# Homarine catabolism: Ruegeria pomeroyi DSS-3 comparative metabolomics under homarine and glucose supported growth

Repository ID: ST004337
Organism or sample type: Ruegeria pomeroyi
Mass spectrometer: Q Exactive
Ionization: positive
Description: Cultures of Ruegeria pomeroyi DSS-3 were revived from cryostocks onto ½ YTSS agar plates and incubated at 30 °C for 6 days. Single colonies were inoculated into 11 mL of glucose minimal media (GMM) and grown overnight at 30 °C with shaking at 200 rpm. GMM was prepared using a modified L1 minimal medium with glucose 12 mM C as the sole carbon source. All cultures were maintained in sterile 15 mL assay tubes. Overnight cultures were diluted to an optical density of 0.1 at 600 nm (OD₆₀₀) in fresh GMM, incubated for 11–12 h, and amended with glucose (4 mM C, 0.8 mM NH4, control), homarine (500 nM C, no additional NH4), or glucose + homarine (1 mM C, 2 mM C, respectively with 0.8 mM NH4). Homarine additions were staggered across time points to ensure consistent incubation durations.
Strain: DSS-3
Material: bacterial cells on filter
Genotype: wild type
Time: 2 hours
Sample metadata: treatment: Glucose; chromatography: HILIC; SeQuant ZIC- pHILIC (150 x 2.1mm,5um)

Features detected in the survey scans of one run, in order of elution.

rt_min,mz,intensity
7.26,193.095,5.6e4
7.26,162.009,3.8e4
7.26,174.014,3.2e4
7.26,96.056,1.7e4
7.28,87.094,8.1e4
7.28,85.337,2.7e4
7.28,80.948,2.1e4
7.28,120.091,2.1e4
7.28,119.084,2.0e4
7.30,143.185,5.3e4
7.30,76.076,4.4e4
7.30,199.169,2.1e4
7.30,251.223,2.0e4
7.31,172.977,9.7e4
7.31,136.022,3.0e4
7.31,136.076,2.9e4
7.31,133.064,2.4e4
7.31,115.095,1.8e4
7.33,86.130,1.5e5
7.33,127.073,1.3e5
7.33,96.081,3.4e4
7.34,265.136,4.9e4
7.34,396.395,3.3e4
7.34,166.050,3.3e4
7.34,352.259,2.4e4
7.34,167.154,1.8e4
7.36,107.072,1.8e5
7.36,85.147,4.5e4
7.36,84.929,3.5e4
7.36,202.211,3.3e4
7.36,142.123,2.9e4
7.36,159.076,2.4e4
7.36,138.055,2.3e4
7.37,150.058,1.4e5
7.37,231.055,5.5e4
7.37,113.054,3.7e4
7.37,356.880,2.7e4
7.37,98.985,2.5e4
7.37,120.056,2.2e4
7.39,316.100,9.0e4
7.39,294.118,6.6e4
7.39,160.097,2.3e4
7.40,107.072,2.1e5
7.40,197.041,6.9e4
7.40,90.046,6.2e4
7.40,276.108,5.6e4
7.40,120.078,3.2e4
7.40,277.095,3.2e4
7.40,133.032,3.2e4
7.40,127.062,2.4e4
7.42,232.092,9.0e4
7.42,102.055,6.1e4
7.42,116.045,5.6e4
7.42,171.084,4.8e4
7.42,64.030,3.9e4
7.42,454.383,3.0e4
7.42,268.104,2.3e4
7.44,175.101,1.1e5
7.44,228.092,1.1e5
7.44,99.025,8.1e4
7.44,280.098,7.2e4
7.44,202.013,5.4e4
7.44,138.046,5.0e4
7.44,151.131,2.8e4
7.44,161.012,2.4e4
7.44,165.054,2.3e4
7.45,180.057,4.9e4
7.45,62.982,4.6e4
7.45,88.113,3.6e4
7.45,150.027,3.1e4
7.47,227.065,1.0e5
7.47,99.038,7.0e4
7.47,400.887,5.5e4
7.47,137.054,4.9e4
7.47,290.269,4.9e4
7.47,172.097,3.2e4
7.47,158.154,2.5e4
7.47,185.128,2.3e4
7.48,80.050,9.5e4
7.48,133.105,6.8e4
7.48,158.075,6.6e4
7.48,259.104,4.3e4
7.48,67.042,3.6e4
7.48,154.077,3.5e4
7.48,182.067,3.3e4
7.48,115.123,2.5e4
7.48,123.907,2.2e4
7.50,138.088,1.0e5
7.50,198.185,4.5e4
7.50,84.058,3.1e4
7.50,155.081,2.6e4
7.51,313.176,4.0e4
7.51,155.004,3.9e4
7.51,256.263,3.8e4
7.53,216.067,3.4e4
7.53,113.046,3.4e4
7.53,478.865,3.3e4
7.53,198.128,2.2e4
7.55,329.280,4.8e4
7.55,174.125,2.9e4
7.56,145.986,4.8e4
7.56,211.076,3.0e4
7.58,62.983,4.5e4
7.59,60.058,1.3e5
7.59,119.992,1.1e5
7.59,266.100,2.8e4
7.59,116.107,2.5e4
7.61,250.051,1.7e5
7.61,194.118,1.7e5
7.61,138.091,9.3e4
7.61,165.988,8.9e4
7.61,105.045,7.7e4
7.61,115.948,5.2e4
7.61,181.646,4.2e4
7.61,60.082,4.0e4
7.61,163.001,3.9e4
7.61,277.095,3.3e4
7.61,292.035,2.7e4
7.62,129.066,2.2e5
7.62,199.127,2.1e5
7.62,81.045,1.9e5
7.62,195.123,1.8e5
7.62,88.051,1.8e5
7.62,91.051,1.3e5
7.62,123.041,1.3e5
7.62,111.067,1.3e5
7.62,123.056,1.2e5
7.62,76.076,1.1e5
7.62,164.067,1.1e5
7.62,113.046,9.8e4
7.62,107.061,9.6e4
7.62,119.083,9.2e4
7.62,198.124,9.0e4
7.62,100.040,8.2e4
7.62,96.045,7.4e4
7.62,105.067,7.3e4
7.62,93.045,6.5e4
7.62,139.123,5.8e4
7.62,130.050,4.6e4
7.62,226.785,4.3e4
7.64,138.088,5.7e4
7.64,278.903,4.2e4
7.64,172.097,3.6e4
7.65,182.048,5.0e4
7.65,445.165,4.9e4
7.65,136.994,4.5e4
7.65,150.964,4.4e4
7.65,123.952,2.6e4
7.65,391.960,2.4e4
7.67,64.017,1.8e5
7.67,119.992,1.5e5
7.67,128.954,8.6e4
7.67,188.032,3.8e4
7.67,356.880,3.3e4
7.67,104.968,3.1e4
7.70,279.159,4.1e4
7.70,208.170,3.6e4
7.70,537.165,2.5e4
7.72,123.081,3.6e4
7.72,313.176,3.5e4
7.72,397.270,3.3e4
7.72,226.180,3.3e4
7.72,123.742,3.1e4
7.72,152.071,2.3e4
7.73,113.108,1.3e5
7.73,335.985,6.2e4
7.73,166.050,5.3e4
7.73,157.170,3.9e4
7.73,423.183,2.8e4
7.73,213.094,2.7e4
7.73,104.037,2.5e4
7.75,87.056,7.9e4
7.75,106.053,4.9e4
7.75,120.102,4.9e4
7.75,153.074,3.6e4
7.75,212.143,3.4e4
7.75,439.891,2.5e4
7.76,337.983,6.5e4
7.76,276.108,2.6e4
7.76,171.138,2.5e4
7.78,62.073,7.6e4
7.78,307.044,3.9e4
7.78,396.916,2.9e4
7.78,332.097,2.4e4
7.80,165.924,4.3e4
7.80,284.197,3.9e4
7.80,167.922,3.5e4
7.80,147.080,3.4e4
7.80,342.202,2.8e4
7.80,124.460,2.7e4
7.80,278.211,2.0e4
7.81,140.034,9.2e4
7.81,125.107,8.3e4
7.81,142.080,5.4e4
7.81,226.159,4.0e4
7.81,275.175,2.7e4
7.81,133.072,2.5e4
7.83,208.116,2.1e5
7.83,125.110,4.5e4
7.83,158.081,3.7e4
7.83,144.066,3.2e4
7.83,121.076,2.2e4
7.83,226.211,1.8e4
7.83,167.107,1.8e4
7.84,122.072,1.4e5
7.84,100.113,1.4e5
7.84,60.058,1.2e5
7.84,140.082,9.2e4
7.84,232.119,4.7e4
7.84,109.076,3.9e4
7.84,169.108,3.3e4
7.84,180.102,2.5e4
7.84,165.139,2.5e4
7.86,139.050,2.2e5
7.86,193.134,2.9e4
7.86,164.136,2.1e4
7.86,126.053,1.9e4
7.86,161.092,1.7e4
7.87,191.089,1.8e5
7.87,391.961,3.3e4
7.87,511.749,3.1e4
7.87,159.092,2.5e4
7.87,151.087,2.1e4
7.87,288.290,1.8e4
7.89,291.070,1.3e5
7.89,315.845,2.4e4
7.89,102.034,2.1e4
7.89,355.368,1.9e4
7.89,284.295,1.7e4
7.92,269.088,1.8e5
7.92,513.747,3.0e4
7.92,284.099,2.0e4
7.92,314.146,1.9e4
7.92,515.745,1.7e4
7.93,152.057,5.8e4
7.93,141.034,4.0e4
7.93,184.072,3.2e4
7.93,372.151,2.8e4
7.93,144.138,1.7e4
7.95,198.185,3.2e4
7.95,607.742,3.1e4
7.95,174.185,1.8e4
7.97,116.985,4.6e4
7.97,114.987,4.4e4
7.97,310.890,3.5e4
7.97,142.080,3.5e4
7.97,610.699,2.6e4
7.97,154.123,2.2e4
7.97,324.059,1.6e4
7.98,312.888,3.2e4
7.98,506.794,3.0e4
7.98,603.746,2.9e4
8.01,81.045,9.1e4
8.01,197.040,9.1e4
8.03,178.072,4.1e4
8.03,162.111,2.0e4
8.06,605.744,4.0e4
8.06,508.791,2.9e4
8.06,197.128,1.9e4
8.08,137.130,3.7e4
8.08,244.191,2.0e4
8.08,608.701,2.0e4
8.09,93.138,1.3e5
8.09,73.077,5.9e4
8.09,504.795,1.6e4
8.11,138.137,1.4e5
8.11,92.132,3.9e4
8.13,317.843,2.2e4
8.14,138.091,6.1e4
8.14,175.108,4.7e4
8.14,142.080,3.4e4
8.14,169.097,2.5e4
8.14,256.227,1.8e4
8.21,120.056,1.8e4
8.23,199.038,9.0e4
8.23,83.086,1.9e4
8.28,139.050,9.3e4
8.31,123.100,1.5e5
8.31,135.085,4.7e4
8.31,138.055,3.0e4
8.33,126.137,1.2e5
8.33,148.060,1.9e4
8.34,102.055,4.6e4
8.38,140.871,3.7e4
8.39,88.076,2.0e5
8.39,126.895,1.6e5
8.39,193.095,1.9e4
8.39,152.038,1.8e4
8.41,337.983,4.2e4
8.42,124.898,1.6e5
8.42,142.869,3.8e4
8.42,359.103,1.7e4
8.42,147.984,1.7e4
8.42,175.148,1.6e4
8.44,266.100,2.5e4
8.46,128.954,1.8e4
8.46,397.270,1.8e4
8.48,335.985,4.6e4
8.48,217.068,2.0e4
8.49,138.969,4.3e4
8.49,62.983,2.1e4
8.49,182.048,2.1e4
8.51,439.891,2.6e4
8.53,316.188,3.5e4
8.53,289.176,1.7e4
8.54,123.100,1.5e5
8.54,266.075,4.3e4
8.54,87.064,1.7e4
8.54,478.865,1.6e4
8.56,136.971,5.2e4
8.56,182.067,4.3e4
8.56,106.053,2.8e4
8.56,474.894,2.0e4
8.57,245.096,4.3e4
8.57,400.887,3.2e4
8.57,316.285,1.9e4
8.59,114.067,2.2e5
8.59,113.071,2.2e5
8.59,99.056,2.2e5
8.59,128.082,2.1e5
8.59,88.076,2.1e5
8.59,91.051,1.8e5
8.59,127.087,1.8e5
8.59,84.056,1.8e5
8.59,122.071,1.8e5
8.59,100.051,1.6e5
8.59,76.076,1.6e5
8.59,117.103,1.6e5
8.59,145.097,1.6e5
8.59,125.082,1.5e5
8.59,142.080,1.5e5
8.59,111.092,1.4e5
8.59,117.049,1.4e5
8.59,156.077,1.4e5
8.59,151.098,1.4e5
8.59,136.087,1.4e5
8.59,89.035,1.3e5
8.59,88.051,1.3e5
8.59,81.045,1.3e5
8.59,100.087,1.2e5
8.59,99.092,1.2e5
8.59,129.066,1.1e5
8.59,125.071,1.1e5
8.59,132.077,1.1e5
8.59,143.081,1.0e5
8.59,129.102,9.6e4
8.59,152.082,9.2e4
8.59,168.069,9.1e4
8.59,138.066,8.9e4
8.59,113.046,8.8e4
8.59,105.067,8.6e4
8.59,141.066,8.4e4
8.59,159.076,7.8e4
8.59,130.061,7.1e4
8.59,119.083,6.7e4
8.59,127.062,6.7e4
8.59,147.076,6.6e4
8.59,160.108,6.4e4
8.59,118.062,6.0e4
8.59,139.086,5.0e4
8.59,206.103,4.9e4
8.59,127.050,4.7e4
8.59,94.046,4.7e4
8.59,114.055,4.3e4
8.59,170.129,4.2e4
8.59,108.057,4.2e4
8.59,199.127,4.1e4
8.59,176.092,4.1e4
8.59,220.119,3.9e4
8.59,159.113,3.9e4
8.59,161.092,3.9e4
8.59,72.045,3.3e4
8.59,204.124,3.0e4
8.59,182.154,2.8e4
8.59,146.081,2.7e4
8.59,188.092,2.7e4
8.59,116.107,2.6e4
8.59,92.071,2.5e4
8.59,144.102,2.2e4
8.59,286.249,1.6e4
8.59,216.096,1.6e4
8.61,165.147,1.8e4
8.61,149.060,1.7e4
8.62,398.140,2.0e4
8.62,140.037,1.8e4
8.62,537.166,1.7e4
8.64,163.075,3.3e4
8.64,552.871,1.8e4
8.65,139.050,1.5e5
8.65,80.948,1.1e5
8.65,96.081,3.0e4
8.65,148.034,1.9e4
8.65,124.039,1.8e4
8.67,97.065,1.7e4
8.68,292.036,6.1e4
8.68,106.053,3.9e4
8.68,445.165,1.9e4
8.68,121.040,1.6e4
8.70,124.100,2.2e5
8.70,97.076,2.2e5
